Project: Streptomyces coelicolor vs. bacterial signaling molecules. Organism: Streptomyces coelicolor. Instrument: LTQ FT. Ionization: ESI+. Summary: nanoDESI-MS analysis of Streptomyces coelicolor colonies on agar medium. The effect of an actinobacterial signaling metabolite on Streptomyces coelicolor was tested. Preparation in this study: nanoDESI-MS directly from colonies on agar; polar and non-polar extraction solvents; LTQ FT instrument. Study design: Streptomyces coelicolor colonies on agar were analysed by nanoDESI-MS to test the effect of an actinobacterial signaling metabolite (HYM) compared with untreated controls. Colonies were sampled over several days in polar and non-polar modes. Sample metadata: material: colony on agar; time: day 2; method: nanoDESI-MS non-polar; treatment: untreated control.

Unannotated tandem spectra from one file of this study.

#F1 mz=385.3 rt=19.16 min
[139.9 133], [203.0 1000], [204.0 985], [205.1 206], [215.2 23],
[230.2 35], [249.0 105], [268.1 30], [269.1 43], [270.1 75],
[287.2 32], [324.1 24], [325.1 42], [340.2 22], [354.3 35],
[366.2 111], [367.1 125], [368.2 104], [375.5 30]

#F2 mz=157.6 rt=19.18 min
[69.9 96], [72.9 23], [73.9 152], [75.0 102], [97.0 39],
[98.0 35], [98.9 66], [110.0 75], [110.9 391], [111.9 897],
[112.9 812], [113.9 1000], [114.9 100], [116.0 69], [130.0 21],
[130.8 34], [131.9 32], [139.1 28], [140.0 64], [141.0 58],
[144.9 28]

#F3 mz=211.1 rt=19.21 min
[70.0 187], [86.0 111], [110.0 26], [122.0 32], [124.1 33],
[127.0 43], [130.1 72], [137.1 24], [138.0 39], [146.0 39],
[150.0 24], [151.1 95], [155.0 108], [164.1 53], [165.1 63],
[166.1 292], [167.0 105], [168.1 31], [169.0 119], [174.1 36],
[179.0 23], [181.2 30], [182.0 318], [183.1 1000], [192.1 286],
[193.1 422], [194.1 412]

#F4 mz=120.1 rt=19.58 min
[58.0 142], [58.9 481], [59.9 189], [72.0 389], [72.9 1000],
[73.9 876], [92.9 240], [101.9 981], [103.0 102], [108.0 20]

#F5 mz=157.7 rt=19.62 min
[70.0 75], [74.0 146], [75.0 93], [96.9 48], [98.0 22],
[98.9 56], [109.9 77], [110.9 342], [111.9 883], [112.9 736],
[113.9 1000], [115.0 104], [116.0 60], [127.6 27], [131.0 32],
[131.9 41], [139.0 36], [140.0 51], [140.9 69], [144.8 27],
[145.4 34]

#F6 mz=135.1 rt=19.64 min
[73.0 28], [85.9 1000], [87.0 281], [88.0 551], [88.9 178],
[90.9 29], [102.0 390], [106.0 37], [107.0 306], [114.9 35],
[116.0 241], [117.0 150], [118.1 43], [119.0 538], [122.3 33],
[123.2 27], [124.0 334], [125.5 73]

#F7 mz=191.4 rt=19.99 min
[60.0 28], [62.8 31], [107.0 33], [118.0 21], [120.0 111],
[124.0 25], [129.1 28], [130.0 328], [130.9 105], [144.0 75],
[145.1 71], [146.2 49], [147.0 121], [147.9 76], [158.1 126],
[159.0 63], [162.1 99], [163.1 33], [164.1 39], [172.1 332],
[172.9 1000], [173.9 896], [174.9 147], [179.3 63], [182.1 42],
[182.9 46]

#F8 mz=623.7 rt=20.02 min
[223.1 94], [279.3 47], [306.2 109], [323.2 465], [324.3 55],
[405.3 48], [406.2 197], [407.3 33], [423.2 787], [424.3 137],
[441.3 58], [503.3 31], [506.3 152], [507.3 43], [523.3 1000],
[524.3 176], [527.3 52], [579.4 40], [580.4 40], [587.4 23],
[604.3 51], [605.3 75], [606.3 421], [607.4 82]

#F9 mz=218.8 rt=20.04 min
[73.9 108], [84.0 84], [85.0 71], [102.0 177], [104.8 21],
[112.8 43], [118.2 22], [118.9 952], [129.0 50], [130.1 44],
[131.9 35], [133.0 33], [140.0 23], [150.1 55], [154.0 32],
[155.1 28], [158.2 121], [159.0 102], [160.1 22], [162.0 100],
[163.0 30], [172.0 36], [173.1 109], [174.1 44], [175.0 266],
[176.1 105], [182.1 139], [183.1 31], [185.0 51], [185.9 318],
[187.0 124], [190.0 48], [200.0 990], [201.0 1000], [202.1 166],
[209.5 23]
